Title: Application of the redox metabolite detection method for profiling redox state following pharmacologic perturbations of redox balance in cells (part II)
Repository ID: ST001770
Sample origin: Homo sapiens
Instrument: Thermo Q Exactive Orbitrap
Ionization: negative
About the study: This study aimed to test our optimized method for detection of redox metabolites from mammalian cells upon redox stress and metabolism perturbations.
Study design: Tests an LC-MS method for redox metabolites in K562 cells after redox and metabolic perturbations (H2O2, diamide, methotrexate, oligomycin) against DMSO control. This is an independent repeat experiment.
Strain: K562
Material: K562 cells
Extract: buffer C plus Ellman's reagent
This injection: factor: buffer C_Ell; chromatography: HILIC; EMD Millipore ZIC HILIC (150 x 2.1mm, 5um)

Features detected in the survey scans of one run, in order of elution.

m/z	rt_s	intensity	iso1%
471.951	380	9.5e4	-
352.214	380	8.8e4	29
342.045	380	6.5e4	-
430.085	382	3.3e5	24
409.110	382	1.5e5	-
128.029	383	8.8e5	-
319.079	383	7.9e5	20
128.025	383	6.1e5	-
176.057	383	3.8e5	-
537.998	383	3.5e5	30
408.091	383	3.1e5	-
181.072	383	2.9e5	-
342.984	383	2.9e5	-
283.086	383	2.1e5	-
295.034	383	1.8e5	-
323.063	383	1.7e5	-
278.125	383	1.7e5	-
322.115	383	1.6e5	-
576.985	383	1.2e5	-
531.981	383	1.1e5	-
575.095	383	1.1e5	-
289.037	383	1.1e5	-
295.025	383	1.0e5	-
221.155	383	9.9e4	-
583.084	383	9.6e4	-
625.953	383	9.2e4	-
581.110	383	9.0e4	-
673.073	383	7.8e4	32
277.992	383	7.7e4	-
241.083	383	7.5e4	-
309.102	383	7.2e4	-
227.961	384	6.3e5	-
555.004	384	6.3e5	25
339.124	384	3.6e5	33
424.069	384	1.8e5	-
229.959	385	8.6e5	-
774.959	385	6.8e5	-
311.169	385	6.4e5	29
182.010	385	6.1e5	-
452.097	385	5.7e5	24
782.950	385	5.3e5	48
442.969	385	5.3e5	21
111.020	385	5.3e5	-
229.977	385	5.1e5	-
408.106	385	5.0e5	-
595.976	385	4.6e5	26
161.009	385	4.2e5	-
378.988	385	3.6e5	-
253.050	385	3.2e5	-
368.983	385	3.0e5	-
91.249	385	2.8e5	-
163.025	385	2.7e5	-
557.020	385	2.3e5	14
379.015	385	2.2e5	-
325.041	385	2.1e5	-
122.007	385	2.0e5	-
326.188	385	1.9e5	-
291.036	385	1.9e5	-
584.978	385	1.8e5	19
228.961	385	1.8e5	-
282.252	385	1.7e5	-
291.008	385	1.6e5	-
183.993	385	1.6e5	-
177.041	385	1.6e5	-
265.148	385	1.5e5	-
273.985	385	1.5e5	-
342.147	385	1.5e5	-
351.960	385	1.3e5	-
427.941	385	1.2e5	-
422.231	385	1.2e5	-
402.947	385	1.1e5	-
349.126	385	1.0e5	-
417.008	385	1.0e5	-
240.013	386	2.6e5	-
347.038	386	1.5e5	-
152.989	387	1.1e6	-
389.013	387	1.0e6	14
239.060	387	9.2e5	7
155.010	387	7.3e5	-
187.073	387	4.2e5	-
181.992	387	4.0e5	-
365.036	387	3.4e5	-
123.015	387	3.3e5	-
323.037	387	2.4e5	-
101.061	387	2.3e5	-
521.008	387	2.2e5	-
576.080	387	2.2e5	18
565.005	387	2.1e5	-
297.154	387	1.9e5	-
248.021	387	1.9e5	-
170.997	387	1.8e5	-
298.156	387	1.7e5	-
579.001	387	1.5e5	11
255.990	387	1.3e5	-
242.079	387	1.1e5	-
331.991	387	9.2e4	-
557.985	387	9.2e4	-
294.994	387	8.2e4	-
406.994	387	7.6e4	-
292.011	388	2.1e5	9
